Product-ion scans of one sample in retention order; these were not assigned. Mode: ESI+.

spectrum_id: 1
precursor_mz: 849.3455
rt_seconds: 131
moz: [203.1030, 215.1381, 227.0636, 229.1539, 230.1568, 231.0974, 242.1489, 244.0922, 245.0765, 262.1028, 263.1069, 346.1236, 347.1273, 356.1083, 358.1597, 359.1599, 375.1856, 447.1714, 457.1555, 475.1655, 476.1688, 486.2190, 560.2520, 588.2480, 589.2515, 698.2981, 716.3062, 849.3453]
intensity: [25, 20, 11, 100, 12, 48, 32, 26, 72, 48, 11, 40, 13, 11, 38, 11, 20, 18, 21, 89, 24, 13, 34, 53, 15, 11, 28, 84]

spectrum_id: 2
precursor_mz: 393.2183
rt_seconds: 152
moz: [110.0714, 116.0709, 120.0810, 129.1029, 138.0648, 155.0927, 162.1020, 165.0756, 166.0610, 181.0959, 207.1227, 208.1088, 209.0908, 213.1228, 214.1255, 217.1132, 235.1187, 236.1200, 245.1131, 248.1144, 249.0980, 266.1248, 276.1081, 294.1204, 322.1761, 363.1768, 364.1783, 391.1702]
intensity: [39, 15, 11, 6, 6, 9, 8, 7, 20, 8, 18, 7, 6, 44, 6, 5, 100, 11, 12, 7, 7, 18, 11, 10, 5, 26, 7, 7]

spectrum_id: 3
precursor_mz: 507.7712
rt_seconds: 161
moz: [110.0705, 116.0706, 120.0809, 159.0916, 166.0538, 169.0969, 169.1321, 171.1496, 197.1292, 199.1088, 199.1434, 201.1249, 213.1234, 215.0811, 217.1189, 233.0944, 235.1145, 245.0760, 263.1056, 263.1386, 264.1414, 265.1141, 266.1247, 283.1401, 314.1693, 328.1910, 363.1745, 474.2076]
intensity: [20, 54, 52, 24, 21, 19, 11, 16, 12, 25, 12, 14, 63, 12, 43, 13, 13, 13, 53, 100, 23, 20, 18, 19, 27, 11, 17, 15]

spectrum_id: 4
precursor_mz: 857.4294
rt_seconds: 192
moz: [155.0816, 213.1236, 229.1538, 230.1135, 247.1282, 256.1289, 284.1241, 285.1263, 300.1551, 369.2125, 397.2078, 398.2104, 468.2799, 496.2758, 497.2345, 497.2785, 498.2193, 610.3181, 611.3035, 612.3040, 625.3178, 643.3291, 644.3321, 645.3329, 710.3721, 853.4755, 854.4767, 857.4287]
intensity: [9, 4, 6, 4, 5, 5, 61, 10, 4, 20, 54, 12, 5, 22, 4, 6, 7, 5, 13, 4, 4, 100, 32, 7, 6, 5, 4, 15]

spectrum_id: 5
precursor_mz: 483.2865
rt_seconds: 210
moz: [86.0976, 98.0605, 116.0701, 126.0546, 126.0903, 129.1028, 155.0817, 167.1180, 169.1331, 183.1490, 195.1124, 197.1273, 211.1439, 212.1460, 215.1393, 216.1410, 229.1546, 230.1139, 268.1649, 294.1801, 308.1953, 312.1908, 313.1496, 365.2160, 391.2319, 409.2432, 426.2704, 440.2478]
intensity: [7, 5, 5, 7, 5, 5, 10, 6, 7, 34, 12, 5, 33, 5, 100, 9, 8, 8, 4, 13, 23, 10, 5, 5, 14, 11, 7, 4]

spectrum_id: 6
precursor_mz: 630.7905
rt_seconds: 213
moz: [116.0708, 120.0810, 141.1016, 155.0821, 167.0812, 169.0964, 171.0758, 171.1490, 183.1490, 184.1083, 185.0911, 189.0873, 196.0610, 199.1432, 211.1442, 212.1029, 213.0876, 217.0818, 217.1337, 229.0953, 230.1134, 245.1272, 263.1390, 288.1191, 327.1651, 330.2014, 360.1904, 534.2178]
intensity: [58, 24, 19, 31, 40, 17, 22, 20, 52, 24, 35, 27, 37, 18, 35, 100, 38, 80, 53, 26, 31, 55, 28, 22, 56, 28, 21, 46]

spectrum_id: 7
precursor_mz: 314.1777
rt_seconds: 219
moz: [86.0964, 116.0697, 120.0593, 120.0806, 122.0706, 127.0863, 130.0642, 132.0799, 155.0821, 158.0974, 166.0995, 183.1471, 197.1268, 217.1329, 218.1357, 229.1506, 233.0917, 234.1638, 235.1130, 245.1275, 246.1306, 252.1315, 257.1317, 274.1555, 284.1423, 302.1506]
intensity: [4, 4, 3, 38, 3, 17, 4, 6, 15, 6, 6, 4, 3, 100, 20, 4, 4, 3, 3, 40, 7, 4, 3, 4, 3, 7]

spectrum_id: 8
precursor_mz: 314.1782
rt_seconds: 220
moz: [84.0452, 109.0711, 116.0677, 120.0514, 120.0803, 127.0863, 148.0774, 155.0817, 156.0837, 158.0950, 165.0745, 173.1268, 178.1339, 183.1428, 196.0864, 217.1333, 218.1348, 227.1294, 228.0988, 229.1534, 245.1279, 246.1300, 252.1342, 257.1270, 261.1364, 274.1554, 302.1529, 303.1494]
intensity: [5, 4, 6, 4, 49, 14, 4, 21, 4, 6, 5, 4, 5, 4, 4, 100, 26, 4, 4, 5, 46, 11, 5, 4, 5, 5, 7, 5]

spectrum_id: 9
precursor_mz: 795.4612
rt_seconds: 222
moz: [198.1249, 215.1401, 226.1192, 227.1208, 230.1138, 243.1350, 326.2061, 339.2025, 340.2059, 354.1649, 356.2197, 371.1948, 439.2545, 440.2520, 455.2852, 467.2500, 468.2452, 469.2491, 553.3343, 566.3159, 567.3137, 581.3292, 582.3326, 652.4050, 680.3976, 681.3996, 682.4027, 795.4598]
intensity: [13, 8, 84, 12, 22, 14, 9, 42, 7, 7, 10, 7, 7, 11, 8, 13, 100, 19, 12, 7, 10, 65, 23, 8, 84, 28, 8, 40]

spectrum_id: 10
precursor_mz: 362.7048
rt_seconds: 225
moz: [116.0709, 120.0810, 127.0871, 138.1264, 155.0816, 156.0845, 172.1105, 182.0826, 183.1489, 184.1539, 188.1421, 195.1125, 217.1339, 218.1369, 224.1398, 240.1707, 245.1284, 246.1295, 252.1341, 257.1275, 263.1126, 284.1394, 285.1923, 302.1496, 314.1862, 337.2236, 342.1806, 349.1857]
intensity: [65, 23, 21, 7, 70, 9, 4, 4, 28, 4, 5, 6, 100, 15, 4, 14, 62, 6, 14, 4, 6, 10, 4, 13, 4, 13, 7, 4]

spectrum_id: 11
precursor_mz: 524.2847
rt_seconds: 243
moz: [110.0709, 116.0700, 120.0792, 130.0649, 142.0642, 155.0612, 169.0759, 169.1317, 181.0970, 182.0979, 197.0691, 215.1389, 225.1386, 226.1451, 229.1540, 250.1534, 266.1278, 266.1593, 282.1592, 283.1642, 310.1530, 311.1563, 326.2101, 349.2208, 395.2275, 396.2297, 411.2003, 524.2841]
intensity: [25, 29, 14, 29, 15, 39, 98, 17, 69, 15, 23, 96, 66, 32, 14, 15, 46, 20, 100, 24, 94, 31, 13, 13, 76, 18, 52, 21]

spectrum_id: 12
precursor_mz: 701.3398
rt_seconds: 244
moz: [120.0808, 129.1003, 155.0801, 183.1494, 195.1126, 211.1430, 212.1027, 213.0876, 213.1223, 216.0961, 217.1323, 226.1197, 227.1013, 229.1544, 244.1286, 245.1231, 263.1489, 278.1490, 296.1573, 323.1660, 326.2064, 331.1603, 378.1664, 388.1650, 413.1613, 428.2117, 473.2772, 474.2766]
intensity: [40, 26, 25, 100, 35, 84, 25, 25, 41, 26, 46, 40, 25, 93, 52, 25, 26, 36, 28, 28, 54, 57, 62, 29, 27, 87, 99, 31]

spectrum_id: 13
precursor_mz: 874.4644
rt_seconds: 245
moz: [134.0713, 183.1485, 211.1445, 227.1029, 229.1552, 230.1149, 234.1244, 244.1284, 245.1253, 247.1551, 266.1498, 275.1506, 326.2069, 381.1757, 402.2125, 408.1877, 485.2823, 521.2692, 549.2646, 550.2679, 583.3193, 600.3481, 601.3497, 624.2426, 625.2492, 759.3998, 760.4069, 874.4632]
intensity: [28, 25, 49, 17, 23, 15, 15, 36, 21, 23, 15, 39, 39, 15, 26, 77, 22, 32, 100, 33, 14, 46, 16, 35, 15, 34, 16, 85]

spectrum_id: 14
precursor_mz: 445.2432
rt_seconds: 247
moz: [86.0967, 91.0539, 110.0701, 116.0694, 120.0800, 127.0868, 136.0757, 137.0785, 155.0807, 183.1496, 217.1334, 218.1364, 229.1541, 230.1567, 235.1436, 245.1276, 246.1326, 254.1480, 261.1208, 263.1371, 271.1060, 284.1380, 286.1745, 302.1525, 342.1811, 383.2274, 399.2005, 400.2028]
intensity: [5, 5, 13, 14, 13, 15, 100, 7, 46, 7, 51, 8, 66, 12, 26, 31, 7, 5, 5, 9, 12, 6, 19, 6, 5, 18, 10, 6]

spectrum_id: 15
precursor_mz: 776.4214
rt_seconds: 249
moz: [120.0808, 169.1318, 197.1286, 213.1212, 229.1537, 230.1134, 244.1287, 245.1132, 246.1163, 296.1952, 298.1758, 326.2064, 331.1602, 342.1801, 355.1595, 395.2637, 397.2416, 455.2657, 486.2699, 496.3098, 583.3212, 584.3250, 626.3485, 707.4061, 708.4092, 725.4161, 726.4216, 774.3761]
intensity: [6, 11, 12, 9, 11, 23, 8, 100, 12, 17, 7, 8, 13, 9, 7, 10, 6, 9, 6, 7, 26, 11, 10, 12, 6, 18, 8, 8]

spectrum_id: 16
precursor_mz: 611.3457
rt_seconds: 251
moz: [120.0801, 169.1336, 173.1273, 181.0978, 195.1128, 197.1275, 198.1320, 201.1231, 209.0927, 217.1324, 227.1014, 229.1537, 245.1131, 246.1169, 294.1801, 296.1967, 297.1971, 342.1794, 355.1604, 358.2091, 395.2644, 427.2677, 455.2638, 472.2899, 492.3162, 555.3278, 583.3227, 584.3261]
intensity: [14, 19, 7, 6, 6, 38, 5, 11, 8, 9, 8, 9, 100, 13, 5, 32, 9, 18, 6, 7, 15, 9, 15, 10, 7, 7, 19, 10]

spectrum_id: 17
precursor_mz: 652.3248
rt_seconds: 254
moz: [110.0708, 116.0704, 120.0800, 183.1480, 197.1276, 199.1067, 211.1429, 212.1418, 213.1253, 215.1389, 217.0805, 217.1315, 226.1178, 229.1549, 235.1181, 244.1290, 244.1641, 245.1256, 249.0974, 252.1489, 259.1360, 266.1244, 331.1605, 363.1789, 428.2119, 478.2631, 542.2636, 616.8308]
intensity: [40, 56, 70, 93, 39, 40, 61, 32, 35, 31, 30, 53, 42, 84, 53, 45, 30, 50, 33, 38, 30, 81, 63, 45, 100, 34, 42, 37]

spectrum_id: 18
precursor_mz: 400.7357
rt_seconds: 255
moz: [109.0783, 110.0708, 111.0755, 116.0708, 120.0802, 150.0659, 154.1550, 158.0965, 167.1547, 183.1501, 185.0764, 195.1494, 197.1268, 205.1298, 210.1278, 223.1503, 226.1437, 229.1523, 233.1360, 238.0997, 243.1111, 254.0917, 257.1313, 266.1308, 311.9493, 334.1841, 362.1808, 363.1843]
intensity: [21, 100, 32, 37, 16, 12, 12, 12, 12, 12, 18, 20, 11, 14, 13, 19, 11, 12, 12, 15, 12, 27, 16, 11, 13, 28, 78, 16]

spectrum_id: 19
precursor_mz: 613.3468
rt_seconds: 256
moz: [110.0704, 116.0701, 120.0807, 171.1488, 174.0666, 183.1486, 197.1276, 199.1079, 199.1448, 201.1221, 211.1437, 212.1047, 217.1306, 227.1029, 229.1189, 229.1529, 245.1171, 259.1539, 287.1502, 326.2069, 342.1794, 344.1805, 348.2021, 427.2693, 455.2652, 472.2859, 583.3243, 584.3254]
intensity: [30, 50, 51, 61, 44, 40, 43, 46, 100, 96, 36, 51, 35, 46, 40, 37, 58, 46, 35, 31, 50, 62, 29, 47, 51, 46, 62, 39]

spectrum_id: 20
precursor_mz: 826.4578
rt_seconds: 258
moz: [169.1339, 197.1271, 199.1082, 217.1318, 227.1020, 229.1170, 229.1547, 230.1127, 244.1270, 245.1229, 247.1269, 296.1963, 331.1602, 342.1785, 344.1797, 345.1830, 395.2651, 397.2401, 455.2632, 527.2840, 583.3215, 584.3248, 608.3374, 626.3448, 707.4028, 708.4078, 725.4151, 726.4191]
intensity: [12, 19, 21, 9, 45, 16, 9, 43, 10, 9, 9, 26, 20, 11, 100, 19, 11, 11, 13, 8, 42, 17, 12, 16, 23, 10, 32, 16]

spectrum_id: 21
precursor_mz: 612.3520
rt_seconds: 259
moz: [86.0972, 110.0726, 116.0687, 120.0792, 171.1486, 183.1136, 183.1489, 197.1262, 199.1073, 199.1433, 211.1443, 212.1045, 213.1232, 217.1313, 227.1008, 229.1208, 229.1528, 245.1246, 247.1270, 261.1316, 263.1357, 326.2029, 342.1783, 344.1805, 358.2067, 427.2706, 455.2611, 472.2976]
intensity: [28, 33, 61, 33, 39, 26, 45, 24, 48, 100, 40, 24, 50, 34, 56, 27, 86, 41, 29, 33, 25, 38, 45, 47, 24, 27, 36, 25]

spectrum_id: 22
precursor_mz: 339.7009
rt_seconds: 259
moz: [105.0339, 116.0710, 120.0565, 120.0813, 130.0629, 159.0869, 183.0899, 185.1057, 195.0909, 197.1044, 212.0524, 212.1180, 213.1211, 230.0666, 240.1143, 244.1631, 258.0575, 280.0929, 280.1805, 294.1019, 295.1073, 296.1152, 297.1193, 308.1757, 325.1399, 325.1988, 326.1436, 326.2061]
intensity: [19, 20, 6, 8, 8, 7, 13, 19, 25, 6, 8, 100, 15, 9, 5, 6, 8, 5, 8, 16, 22, 6, 7, 5, 21, 24, 8, 8]

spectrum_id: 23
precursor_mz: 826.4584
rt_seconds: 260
moz: [169.1316, 197.1273, 199.1070, 217.1306, 227.1016, 229.1167, 230.1126, 244.1296, 245.1262, 247.1284, 296.1953, 331.1599, 342.1797, 344.1801, 345.1823, 395.2641, 397.2421, 430.2265, 454.2259, 455.2627, 583.3224, 584.3250, 608.3377, 626.3489, 627.3485, 707.4067, 725.4145, 726.4190]
intensity: [11, 23, 32, 13, 36, 15, 35, 17, 12, 10, 28, 18, 12, 100, 15, 12, 10, 9, 12, 12, 46, 16, 12, 12, 10, 23, 25, 15]

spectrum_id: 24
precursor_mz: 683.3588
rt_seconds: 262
moz: [86.0975, 110.0695, 116.0711, 120.0809, 133.0608, 169.1332, 195.1128, 197.1280, 211.1428, 213.0869, 213.1223, 214.0870, 215.1362, 217.1304, 226.1179, 229.1535, 230.1130, 231.1158, 244.1277, 245.1222, 263.1405, 266.1261, 315.1534, 326.2088, 327.1903, 355.1854, 360.1906, 527.2780]
intensity: [9, 5, 5, 6, 6, 5, 6, 6, 10, 13, 8, 6, 4, 4, 6, 13, 100, 15, 4, 6, 8, 4, 4, 5, 7, 14, 7, 4]

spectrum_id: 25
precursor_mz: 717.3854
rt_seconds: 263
moz: [116.0698, 120.0808, 169.1331, 197.1279, 209.0914, 217.1329, 245.1134, 246.1166, 268.2030, 292.1278, 296.1949, 310.1388, 342.1810, 355.1601, 381.2123, 382.2131, 409.2066, 410.2090, 427.2688, 455.2641, 472.2899, 480.2816, 508.2748, 509.2774, 555.3286, 583.3220, 584.3239, 607.3398]
intensity: [7, 7, 49, 11, 7, 14, 100, 14, 7, 12, 8, 25, 16, 7, 27, 7, 57, 14, 7, 22, 8, 11, 32, 9, 7, 38, 13, 10]

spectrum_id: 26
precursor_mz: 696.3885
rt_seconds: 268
moz: [116.0703, 120.0807, 169.1326, 183.1127, 183.1489, 195.1127, 200.1389, 201.1258, 211.1436, 217.1322, 228.1325, 229.1541, 245.1132, 246.1153, 308.1954, 326.2054, 331.1625, 342.1800, 427.2689, 455.2657, 472.2923, 537.3018, 555.3266, 583.3214, 584.3207, 620.3414, 638.3494, 639.3488]
intensity: [7, 11, 7, 8, 6, 12, 36, 8, 14, 9, 8, 10, 100, 13, 7, 6, 6, 20, 9, 15, 10, 8, 9, 29, 7, 10, 9, 7]

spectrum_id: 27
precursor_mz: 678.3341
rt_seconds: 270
moz: [116.0703, 169.1314, 183.1489, 184.1518, 211.1434, 212.1449, 229.1532, 230.1569, 240.0515, 258.0604, 325.1391, 326.1428, 326.2057, 327.2086, 353.1337, 354.1375, 450.1844, 451.1905, 563.2689, 678.3328]
intensity: [14, 3, 54, 6, 55, 10, 12, 4, 4, 20, 100, 24, 21, 6, 46, 10, 9, 4, 7, 3]

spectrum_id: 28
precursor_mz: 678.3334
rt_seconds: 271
moz: [116.0701, 183.1485, 184.1512, 211.1442, 212.1458, 229.1540, 240.0507, 258.0617, 325.1399, 326.1422, 326.2070, 327.2070, 353.1338, 354.1365, 450.1878, 563.2703, 564.2700]
intensity: [11, 58, 8, 56, 8, 9, 9, 21, 100, 19, 21, 6, 55, 11, 8, 6, 3]

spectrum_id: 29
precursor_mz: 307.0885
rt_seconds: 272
moz: [82.0245, 97.0097, 100.0541, 102.0904, 106.0628, 110.0700, 110.0984, 117.0737, 123.0425, 125.0048, 126.0088, 136.0746, 137.0932, 139.0936, 144.0855, 148.1193, 154.0621, 154.1095, 164.0474, 182.0830, 183.0905, 184.0940, 186.0378, 199.0771, 204.0892, 214.0530, 231.0912, 307.0889]
intensity: [4, 4, 4, 4, 5, 6, 5, 4, 4, 15, 5, 6, 4, 4, 7, 5, 4, 4, 5, 66, 24, 10, 6, 4, 4, 6, 4, 100]

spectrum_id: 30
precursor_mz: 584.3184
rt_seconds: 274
moz: [86.0955, 116.0701, 120.0792, 146.0352, 163.0602, 164.0426, 183.1490, 184.1516, 195.1115, 211.1444, 213.0862, 213.1223, 217.1342, 229.1529, 230.1551, 231.1232, 232.1257, 240.1469, 245.1266, 259.1189, 260.1214, 261.0851, 263.1401, 326.2044, 356.1703, 357.1740, 360.1891, 558.0154]
intensity: [5, 24, 8, 8, 6, 7, 67, 16, 5, 50, 5, 7, 8, 27, 5, 100, 15, 5, 10, 62, 18, 5, 14, 12, 17, 8, 15, 15]

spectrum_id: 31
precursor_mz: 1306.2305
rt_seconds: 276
moz: [199.1075, 226.1189, 227.1024, 326.1712, 344.1802, 345.1847, 346.1811, 428.2676, 454.2274, 455.2634, 472.2375, 555.3254, 583.3210, 584.3245, 585.3240, 635.3478, 638.3535, 639.3459, 653.3568, 654.3600, 682.3935, 909.4704, 926.4933, 927.4973, 928.4964, 933.5270, 1032.5978, 1033.6018]
intensity: [10, 9, 23, 9, 100, 25, 6, 7, 13, 7, 13, 7, 34, 10, 8, 7, 8, 7, 31, 8, 9, 6, 80, 35, 8, 6, 11, 8]

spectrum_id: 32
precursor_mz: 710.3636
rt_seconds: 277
moz: [116.0710, 120.0787, 183.1477, 211.1432, 213.1215, 229.1544, 230.1107, 242.0913, 244.1309, 245.1256, 252.1492, 270.0870, 274.1179, 323.1856, 324.1881, 326.2047, 351.1801, 352.1805, 359.2071, 383.1689, 387.1985, 420.2409, 567.3039, 568.3032, 595.2981, 596.3026, 613.3118, 710.3621]
intensity: [9, 7, 13, 16, 8, 14, 8, 13, 8, 11, 39, 19, 20, 43, 14, 10, 35, 11, 8, 9, 11, 7, 18, 9, 14, 9, 14, 100]

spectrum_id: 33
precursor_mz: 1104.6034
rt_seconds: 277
moz: [200.1384, 227.1044, 228.1342, 229.1178, 230.1132, 247.1269, 280.1986, 308.1968, 325.1840, 326.2062, 342.1845, 344.1802, 345.1827, 383.2370, 472.2401, 473.2502, 583.3227, 638.3515, 818.9510, 819.4578, 926.4974, 927.4894, 990.5397, 991.0421, 991.5447, 992.0442, 1101.6194, 1104.6047]
intensity: [32, 34, 15, 10, 15, 12, 11, 14, 13, 11, 11, 100, 23, 12, 11, 11, 17, 12, 15, 10, 21, 13, 37, 50, 28, 14, 11, 24]

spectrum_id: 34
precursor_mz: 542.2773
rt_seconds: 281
moz: [116.0701, 120.0797, 129.1031, 136.0749, 138.1259, 155.0807, 183.1486, 187.1059, 213.0854, 214.0893, 217.1322, 229.1528, 230.1552, 240.1680, 245.1281, 252.1332, 255.1133, 257.1303, 284.1625, 312.1557, 312.1874, 337.2226, 358.1849, 364.1760, 399.2000, 447.2246, 475.2169, 505.2553]
intensity: [74, 39, 51, 100, 35, 71, 97, 50, 44, 25, 55, 69, 26, 24, 59, 31, 31, 28, 46, 41, 23, 56, 24, 23, 28, 34, 37, 23]

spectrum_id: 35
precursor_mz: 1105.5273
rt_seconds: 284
moz: [199.1066, 211.1459, 214.1256, 215.1402, 229.1251, 229.1581, 230.1147, 245.1183, 326.2051, 327.2160, 329.1822, 344.1816, 365.2196, 367.2195, 395.2044, 472.2863, 514.2849, 583.3201, 676.3635, 734.3555, 905.2848, 919.4542, 926.4991, 928.5037, 989.0054, 1033.6183, 1085.5516, 1105.5270]
intensity: [8, 5, 5, 5, 4, 5, 6, 5, 6, 4, 4, 12, 4, 5, 4, 4, 4, 6, 4, 4, 4, 4, 4, 5, 6, 7, 5, 100]

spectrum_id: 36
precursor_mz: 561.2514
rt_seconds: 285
moz: [110.0713, 116.0736, 120.0798, 129.1036, 136.0741, 155.0814, 159.0910, 170.0587, 183.1499, 198.1233, 211.1227, 213.1244, 217.1361, 245.0860, 245.1294, 255.1486, 304.1538, 310.1480, 324.2322, 374.1850, 375.1866, 394.1864, 399.1968, 402.1804, 511.7409, 512.7367, 547.2525, 561.2479]
intensity: [35, 22, 40, 21, 19, 40, 28, 21, 20, 21, 23, 32, 20, 20, 26, 23, 20, 20, 22, 38, 31, 46, 53, 100, 21, 20, 23, 38]

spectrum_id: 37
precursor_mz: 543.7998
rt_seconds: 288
moz: [116.0706, 120.0788, 130.0666, 136.0755, 181.1341, 183.1488, 203.0964, 213.0857, 217.1334, 218.0922, 226.1161, 229.1538, 233.1376, 235.1167, 245.1250, 252.0714, 261.1339, 268.1055, 269.1064, 281.1143, 296.0999, 312.1542, 337.2245, 353.2283, 358.1866, 420.1702, 475.2183, 505.2511]
intensity: [100, 39, 38, 87, 30, 63, 31, 89, 42, 28, 34, 93, 48, 28, 25, 31, 59, 33, 25, 27, 27, 28, 31, 29, 27, 33, 26, 29]

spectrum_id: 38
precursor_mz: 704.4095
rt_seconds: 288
moz: [110.0719, 169.1329, 197.1284, 211.1464, 229.1524, 252.1489, 253.1513, 254.1561, 314.1759, 326.2000, 365.2323, 366.2351, 393.2256, 394.2300, 395.2307, 462.2864, 490.2827, 517.2068, 527.7621, 561.3508, 562.3537, 563.3581, 589.3461, 590.3509, 591.3492, 607.3540, 608.3845, 704.4092]
intensity: [4, 4, 6, 4, 3, 68, 13, 5, 3, 3, 60, 13, 53, 18, 3, 7, 6, 3, 3, 20, 9, 4, 38, 19, 4, 10, 4, 100]

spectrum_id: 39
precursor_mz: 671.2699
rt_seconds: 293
moz: [110.0708, 116.0709, 120.0823, 121.0842, 155.0818, 156.0824, 159.0922, 176.0782, 183.1483, 195.0798, 211.1419, 213.0919, 215.1344, 227.1000, 229.1575, 233.1920, 244.1287, 245.1273, 280.1428, 294.1415, 298.1680, 326.1653, 326.1969, 441.2283, 461.2909, 598.2438, 599.2540, 671.2676]
intensity: [12, 19, 15, 15, 14, 11, 11, 11, 12, 11, 21, 11, 11, 11, 13, 21, 16, 12, 12, 13, 11, 15, 12, 14, 11, 13, 14, 100]

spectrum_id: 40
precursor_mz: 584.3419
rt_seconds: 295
moz: [110.0679, 120.0801, 130.0684, 143.1255, 150.1000, 155.0785, 183.1507, 187.1399, 211.1796, 215.1392, 217.1357, 226.1173, 229.1364, 243.1481, 245.1255, 282.1553, 308.1375, 324.0965, 324.2010, 342.2155, 373.2129, 391.9836, 393.9614, 416.2160, 438.2775, 443.2096, 478.7697, 558.0159]
intensity: [21, 16, 22, 16, 17, 20, 20, 16, 38, 100, 16, 21, 26, 32, 18, 19, 23, 23, 30, 23, 17, 16, 17, 17, 18, 23, 19, 48]

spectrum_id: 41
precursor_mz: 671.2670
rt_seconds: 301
moz: [86.0992, 116.0695, 120.0779, 129.1004, 143.1217, 154.9407, 158.0952, 183.1507, 195.1131, 197.1253, 200.1385, 201.1201, 227.1449, 229.1531, 235.1440, 243.1365, 255.1038, 283.1368, 286.1357, 288.0757, 356.1718, 360.2109, 410.2372, 456.2800, 502.3033, 619.3256, 623.0214, 671.2668]
intensity: [11, 12, 13, 15, 11, 11, 11, 24, 12, 13, 15, 12, 12, 22, 12, 18, 11, 14, 11, 13, 11, 12, 17, 11, 12, 13, 13, 100]

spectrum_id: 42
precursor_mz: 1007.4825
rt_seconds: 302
moz: [129.1014, 183.1511, 186.0867, 229.1528, 256.9134, 326.2173, 354.2369, 366.2250, 373.1781, 391.1999, 582.6224, 583.3135, 605.6010, 618.3267, 624.1976, 683.3419, 684.3659, 698.3361, 724.4135, 782.3109, 803.4563, 805.6326, 813.8321, 822.9495, 908.7570, 914.2721, 961.3955, 1007.4769]
intensity: [5, 5, 4, 8, 6, 5, 5, 5, 5, 5, 4, 6, 4, 5, 4, 6, 4, 4, 5, 5, 7, 5, 5, 5, 5, 4, 5, 100]

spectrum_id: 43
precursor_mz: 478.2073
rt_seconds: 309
moz: [105.0333, 111.0724, 116.0707, 120.0806, 129.1047, 146.0300, 158.0889, 178.0633, 201.1382, 212.1243, 227.0609, 227.1083, 229.1103, 231.1223, 238.0936, 250.0603, 250.1845, 267.0854, 268.0694, 277.1366, 279.0867, 302.0912, 335.1470, 336.1516, 346.1820, 358.1571, 363.1343, 478.2061]
intensity: [100, 13, 21, 17, 19, 13, 13, 13, 17, 16, 13, 14, 16, 35, 14, 15, 15, 25, 26, 22, 20, 18, 46, 24, 14, 15, 16, 64]

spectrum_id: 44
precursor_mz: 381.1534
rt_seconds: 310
moz: [77.0420, 84.0833, 98.9891, 105.0332, 106.0367, 110.0704, 118.0401, 120.0802, 129.1032, 143.0921, 146.0324, 146.0610, 150.0682, 163.0637, 185.0723, 186.1028, 188.1110, 203.1293, 204.1135, 231.1239, 268.0673, 272.0502, 280.1468, 301.0453, 313.2128, 325.2374, 379.2405, 381.1532]
intensity: [3, 4, 4, 100, 8, 6, 4, 4, 4, 4, 12, 4, 4, 6, 5, 8, 6, 8, 4, 25, 5, 4, 8, 4, 4, 4, 5, 39]

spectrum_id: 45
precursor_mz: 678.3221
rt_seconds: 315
moz: [116.0700, 120.0799, 169.1327, 183.1483, 184.1525, 197.1272, 211.1435, 212.1495, 229.1535, 240.0401, 258.0507, 306.0494, 312.1872, 324.2071, 325.1276, 326.1309, 326.2062, 327.1335, 327.2095, 342.2112, 353.1231, 354.1235, 355.1295, 450.1758, 451.1841, 548.3191, 563.2584, 663.3856]
intensity: [13, 9, 6, 71, 14, 14, 80, 11, 11, 6, 24, 6, 8, 9, 100, 20, 28, 6, 9, 7, 75, 16, 7, 12, 5, 8, 10, 7]

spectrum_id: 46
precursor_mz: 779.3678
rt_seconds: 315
moz: [86.0975, 101.1125, 110.0712, 116.0701, 156.0784, 185.0689, 213.0607, 226.1190, 230.1100, 233.1333, 238.0913, 241.0814, 244.1283, 280.1434, 281.1453, 282.1516, 284.1271, 308.1382, 309.1408, 310.1461, 354.2068, 355.1622, 454.1676, 455.2151, 472.2396, 473.2393, 600.3196, 644.0052]
intensity: [3, 3, 4, 3, 3, 5, 4, 19, 5, 4, 5, 3, 3, 64, 23, 4, 3, 100, 18, 4, 3, 6, 3, 3, 16, 7, 3, 3]

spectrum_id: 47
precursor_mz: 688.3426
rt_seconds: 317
moz: [98.0598, 105.0701, 112.0886, 116.0713, 127.0527, 130.0672, 135.0017, 183.1506, 211.1421, 212.1480, 215.1388, 223.1481, 227.1777, 229.1526, 245.0755, 319.1432, 326.2018, 335.1483, 336.1559, 363.1419, 364.1476, 368.3514, 386.2381, 514.7638, 526.7249, 602.0082, 620.1334, 686.3798]
intensity: [8, 8, 10, 18, 8, 8, 8, 18, 36, 10, 9, 9, 8, 9, 11, 8, 15, 100, 17, 50, 12, 11, 8, 9, 9, 11, 8, 11]

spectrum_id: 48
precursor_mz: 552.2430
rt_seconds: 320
moz: [110.0709, 129.1004, 136.0750, 140.0459, 177.1109, 183.1474, 212.0816, 213.0638, 215.1360, 227.1317, 229.1494, 245.1107, 271.1362, 273.1298, 280.1429, 281.1491, 296.1020, 297.1041, 308.1346, 308.1603, 309.1451, 319.1326, 324.0977, 325.0959, 341.1205, 342.7194, 363.1701, 440.2154]
intensity: [30, 21, 15, 12, 15, 15, 12, 16, 13, 14, 12, 20, 11, 11, 31, 10, 69, 18, 13, 10, 12, 11, 100, 21, 11, 12, 12, 10]

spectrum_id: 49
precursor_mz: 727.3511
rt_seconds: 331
moz: [116.0696, 118.0845, 169.1321, 183.1477, 184.1509, 197.1353, 211.1431, 212.1473, 213.1552, 227.1569, 229.1539, 261.0750, 279.0851, 289.0687, 289.1259, 307.0792, 326.2045, 356.1503, 374.1595, 374.2199, 375.1626, 402.1537, 403.1570, 404.1639, 499.2047, 668.9683, 713.3019, 719.9533]
intensity: [9, 5, 7, 61, 8, 5, 64, 9, 6, 5, 9, 6, 6, 6, 7, 12, 36, 5, 100, 5, 27, 49, 23, 7, 12, 5, 5, 5]

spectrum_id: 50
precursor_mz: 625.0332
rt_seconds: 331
moz: [393.9693, 455.9844, 475.9923, 477.9878, 540.0040, 541.0072, 558.0161, 622.0280, 623.0298]
intensity: [3, 3, 3, 6, 13, 3, 5, 100, 35]

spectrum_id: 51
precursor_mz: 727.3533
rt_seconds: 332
moz: [116.0721, 183.1485, 184.1524, 211.1429, 212.1453, 229.1546, 307.0811, 308.0818, 309.1454, 315.1450, 318.0969, 326.2064, 374.1592, 375.1611, 375.7091, 376.1675, 402.1541, 403.1592, 499.2084, 502.1830, 522.2915, 612.2851, 613.2982, 624.2574, 712.8932]
intensity: [9, 42, 3, 51, 15, 12, 8, 4, 3, 3, 4, 25, 100, 26, 4, 6, 52, 13, 15, 3, 4, 3, 4, 4, 3]

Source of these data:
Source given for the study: environmental samples
Instrument: maXis
Preparation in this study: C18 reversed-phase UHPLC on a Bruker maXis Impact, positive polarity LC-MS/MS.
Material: bacterial isolate
Setting: cave
Title: Cave Bacteria Metabolic Profiling
